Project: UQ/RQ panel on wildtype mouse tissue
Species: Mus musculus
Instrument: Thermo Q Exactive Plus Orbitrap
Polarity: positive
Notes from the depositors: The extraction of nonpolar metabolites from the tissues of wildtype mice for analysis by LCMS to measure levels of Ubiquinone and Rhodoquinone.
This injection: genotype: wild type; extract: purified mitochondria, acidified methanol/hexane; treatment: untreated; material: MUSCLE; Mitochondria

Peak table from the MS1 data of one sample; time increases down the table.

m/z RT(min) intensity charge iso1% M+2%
944.739 4.86 2.8e4 - - -
851.710 4.86 2.6e4 - - -
931.708 4.86 2.3e4 - - -
963.770 4.86 2.0e4 - - -
767.532 4.86 1.8e4 - - -
665.015 4.86 1.3e4 - - -
825.694 4.87 3.8e4 - - -
858.683 4.87 3.5e4 - - -
703.545 4.87 2.7e4 - - -
734.648 4.87 2.6e4 - - -
637.627 4.87 2.2e4 - - -
797.374 4.87 1.6e4 - - -
664.017 4.87 1.4e4 - - -
762.682 4.88 5.3e4 1 46 -
776.560 4.88 2.5e4 - - -
949.702 4.88 2.5e4 - - -
837.712 4.88 1.9e4 - - -
669.593 4.88 1.6e4 - - -
617.465 4.88 1.4e4 - - -
731.607 4.89 5.2e4 - - -
964.813 4.89 3.3e4 - - -
641.593 4.89 2.5e4 - - -
622.605 4.89 1.5e4 - - -
691.029 4.89 1.4e4 - - -
626.587 4.90 2.3e4 - - -
900.704 4.91 4.7e4 - - -
901.712 4.91 4.5e4 - - -
607.519 4.91 4.5e4 - - -
742.611 4.91 3.4e4 - - -
796.541 4.91 3.0e4 - - -
811.551 4.91 2.7e4 - - -
625.594 4.91 2.5e4 - - -
992.735 4.91 2.1e4 - - -
714.572 4.91 1.8e4 - - -
693.651 4.91 1.5e4 - - -
861.492 4.91 1.3e4 - - -
607.530 4.92 5.0e4 - - -
621.449 4.92 4.2e4 - - -
743.603 4.92 3.0e4 - - -
903.736 4.92 2.7e4 - - -
662.631 4.92 2.7e4 - - -
955.774 4.92 2.6e4 - - -
924.776 4.92 2.6e4 - - -
654.612 4.92 2.2e4 - - -
966.740 4.92 2.1e4 - - -
706.494 4.92 1.7e4 - - -
719.545 4.92 1.6e4 - - -
626.391 4.92 1.3e4 - - -
643.497 4.93 3.5e4 - - -
715.615 4.93 2.5e4 - - -
816.672 4.93 2.3e4 - - -
682.618 4.93 2.1e4 - - -
774.251 4.93 1.9e4 - - -
690.522 4.93 1.8e4 - - -
822.712 4.93 1.7e4 - - -
775.254 4.93 1.6e4 - - -
776.240 4.93 1.3e4 - - -
757.608 4.94 4.2e4 - - -
913.729 4.94 4.2e4 - - -
789.611 4.94 4.1e4 - - -
671.604 4.94 3.5e4 - - -
687.629 4.94 3.4e4 1 31 -
710.648 4.94 2.9e4 - - -
694.648 4.94 2.5e4 - - -
668.518 4.94 2.3e4 - - -
810.674 4.94 2.1e4 - - -
875.682 4.94 1.9e4 - - -
846.737 4.94 1.9e4 - - -
657.595 4.94 1.8e4 - - -
864.267 4.94 1.7e4 - - -
809.623 4.95 5.5e4 - - -
718.664 4.95 5.2e4 - - -
922.759 4.95 5.0e4 1 72 -
641.504 4.95 4.8e4 - - -
783.607 4.95 4.5e4 - - -
888.674 4.95 3.1e4 - - -
720.677 4.95 3.0e4 - - -
722.658 4.95 2.9e4 1 48 -
803.677 4.95 1.8e4 - - -
817.458 4.96 4.7e4 - - -
922.750 4.96 4.6e4 - - -
621.435 4.96 4.3e4 - - -
726.613 4.96 4.2e4 - - -
933.679 4.96 4.1e4 - - -
692.661 4.96 4.0e4 1 61 -
706.607 4.96 3.8e4 - - -
708.641 4.96 3.7e4 - - -
970.776 4.96 3.7e4 - - -
752.651 4.96 3.6e4 - - -
866.693 4.96 3.6e4 - - -
685.550 4.96 3.5e4 - - -
946.748 4.96 3.3e4 - - -
881.669 4.96 3.1e4 - - -
629.505 4.96 3.1e4 - - -
945.743 4.96 3.1e4 - - -
929.749 4.96 3.0e4 - - -
632.634 4.96 2.8e4 - - -
808.722 4.96 2.8e4 - - -
976.781 4.96 2.7e4 - - -
669.419 4.96 2.7e4 - - -
709.388 4.96 2.7e4 - - -
713.443 4.96 2.6e4 - - -
850.680 4.96 2.4e4 - - -
836.741 4.96 2.4e4 - - -
967.713 4.96 2.3e4 - - -
665.655 4.96 2.0e4 - - -
677.483 4.96 2.0e4 - - -
980.789 4.96 1.7e4 - - -
978.773 4.96 1.6e4 - - -
963.759 4.96 1.6e4 - - -
655.381 4.96 1.6e4 - - -
707.479 4.96 1.6e4 - - -
619.432 4.96 1.5e4 - - -
851.721 4.97 4.1e4 - - -
666.643 4.97 3.8e4 - - -
960.758 4.97 3.3e4 1 63 -
840.699 4.97 3.3e4 - - -
668.629 4.97 2.9e4 - - -
829.699 4.97 2.9e4 - - -
861.733 4.97 2.5e4 - - -
704.631 4.97 2.3e4 1 70 -
807.704 4.97 2.2e4 - - -
673.615 4.97 1.2e4 - - -
852.725 4.98 4.9e4 - - -
678.640 4.98 3.9e4 - - -
877.749 4.98 3.7e4 - - -
764.712 4.98 3.6e4 - - -
796.665 4.98 3.5e4 - - -
797.136 4.98 2.2e4 - - -
683.613 4.98 1.9e4 - - -
704.413 4.98 1.8e4 - - -
958.791 4.98 1.7e4 - - -
765.703 4.98 1.7e4 - - -
703.519 4.98 1.5e4 - - -
767.380 4.98 1.5e4 - - -
969.768 4.99 4.9e4 - - -
834.731 4.99 4.8e4 - - -
609.977 4.99 4.6e4 - - -
610.391 4.99 4.2e4 - - -
611.349 4.99 3.7e4 - - -
801.675 4.99 2.6e4 - - -
697.624 4.99 2.4e4 - - -
965.808 4.99 2.2e4 1 96 -
676.626 4.99 1.8e4 1 54 -
950.781 4.99 1.6e4 - - -
638.217 4.99 1.5e4 - - -
734.561 4.99 1.4e4 - - -
755.625 5.01 4.5e4 - - -
818.708 5.01 2.9e4 - - -
695.602 5.01 2.6e4 - - -
956.769 5.01 2.3e4 - - -
890.680 5.01 2.2e4 - - -
827.700 5.02 3.4e4 - - -
749.547 5.02 3.4e4 - - -
647.566 5.02 3.1e4 - - -
826.155 5.02 2.0e4 - - -
667.638 5.02 1.9e4 - - -
707.681 5.02 1.8e4 - - -
846.730 5.02 1.5e4 - - -
762.549 5.03 5.5e4 - - -
800.671 5.03 5.4e4 - - -
799.646 5.03 5.3e4 - - -
726.593 5.03 4.2e4 - - -
926.705 5.03 3.7e4 - - -
907.654 5.03 3.6e4 - - -
706.666 5.03 3.4e4 - - -
821.733 5.03 3.3e4 - - -
679.473 5.03 3.2e4 - - -
855.689 5.03 2.9e4 - - -
810.559 5.03 2.3e4 - - -
790.577 5.03 2.2e4 - - -
648.456 5.03 1.6e4 - - -
987.762 5.03 1.5e4 - - -
733.524 5.03 1.3e4 - - -
858.711 5.04 5.4e4 - - -
813.586 5.04 4.9e4 - - -
725.559 5.04 4.3e4 - - -
833.582 5.04 4.1e4 - - -
834.744 5.04 3.5e4 - - -
795.703 5.04 3.5e4 - - -
822.731 5.04 3.3e4 - - -
844.703 5.04 2.9e4 - - -
952.723 5.04 2.8e4 - - -
856.717 5.04 2.6e4 - - -
817.672 5.04 2.0e4 - - -
659.614 5.04 1.9e4 - - -
752.678 5.04 1.8e4 - - -
627.571 5.04 1.3e4 - - -
784.665 5.05 4.7e4 - - -
828.652 5.05 4.4e4 - - -
857.687 5.05 4.1e4 - - -
789.598 5.05 3.5e4 - - -
953.724 5.05 3.1e4 - - -
829.671 5.05 2.7e4 - - -
754.655 5.05 2.6e4 - - -
844.712 5.05 2.5e4 - - -
834.225 5.05 2.5e4 1 85 -
738.676 5.05 2.3e4 - - -
645.504 5.05 2.2e4 - - -
855.175 5.05 2.1e4 - - -
